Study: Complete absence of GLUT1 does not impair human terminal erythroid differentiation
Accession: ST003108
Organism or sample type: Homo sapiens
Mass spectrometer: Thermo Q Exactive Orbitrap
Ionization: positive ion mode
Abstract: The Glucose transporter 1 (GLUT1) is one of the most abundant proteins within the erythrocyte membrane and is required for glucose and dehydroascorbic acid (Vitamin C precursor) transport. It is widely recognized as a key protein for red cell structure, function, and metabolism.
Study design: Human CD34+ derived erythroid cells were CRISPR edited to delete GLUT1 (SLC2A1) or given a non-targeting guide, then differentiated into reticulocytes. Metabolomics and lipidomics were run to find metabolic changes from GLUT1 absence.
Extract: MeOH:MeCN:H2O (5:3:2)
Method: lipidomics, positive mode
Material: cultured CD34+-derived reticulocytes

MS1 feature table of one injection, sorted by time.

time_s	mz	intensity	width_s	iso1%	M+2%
13	239.105	2.6e8	3	-	-
13	308.090	9.4e6	8	-	-
15	277.061	1.3e8	3	8	9
15	202.180	4.7e7	5	12	-
15	203.052	1.6e7	5	-	-
15	241.154	1.6e7	6	-	-
15	657.366	1.2e7	5	32	-
15	564.358	9.3e6	3	27	-
15	520.332	9.0e6	3	19	-
15	608.384	8.9e6	3	31	-
15	701.392	8.1e6	5	32	-
15	476.306	7.1e6	3	22	-
15	357.002	6.1e6	5	-	-
15	414.960	5.3e6	3	-	-
15	745.418	5.1e6	5	35	-
15	370.175	4.3e6	3	-	-
15	146.117	4.1e6	3	-	-
15	432.280	4.1e6	6	-	-
15	416.957	3.8e6	3	-	-
15	474.916	3.5e6	3	-	-
15	789.444	3.2e6	5	-	-
15	358.999	2.8e6	5	-	-
15	653.414	2.6e6	3	-	-
15	388.253	2.1e6	6	-	-
15	191.040	2.0e6	6	-	-
15	833.470	1.9e6	5	-	-
15	244.079	1.8e6	3	-	-
15	269.089	1.2e6	5	-	-
15	222.888	1.2e6	6	-	-
15	348.723	7.4e5	7	-	-
15	403.739	6.7e5	5	-	-
16	569.314	1.6e7	5	24	-
16	525.288	1.6e7	5	23	-
16	613.340	1.4e7	5	32	-
16	481.261	1.3e7	5	23	-
16	219.026	1.2e7	5	6	9
16	437.235	9.0e6	5	18	-
16	393.209	5.5e6	5	-	-
16	236.883	5.0e6	3	-	-
16	220.909	4.3e6	5	-	-
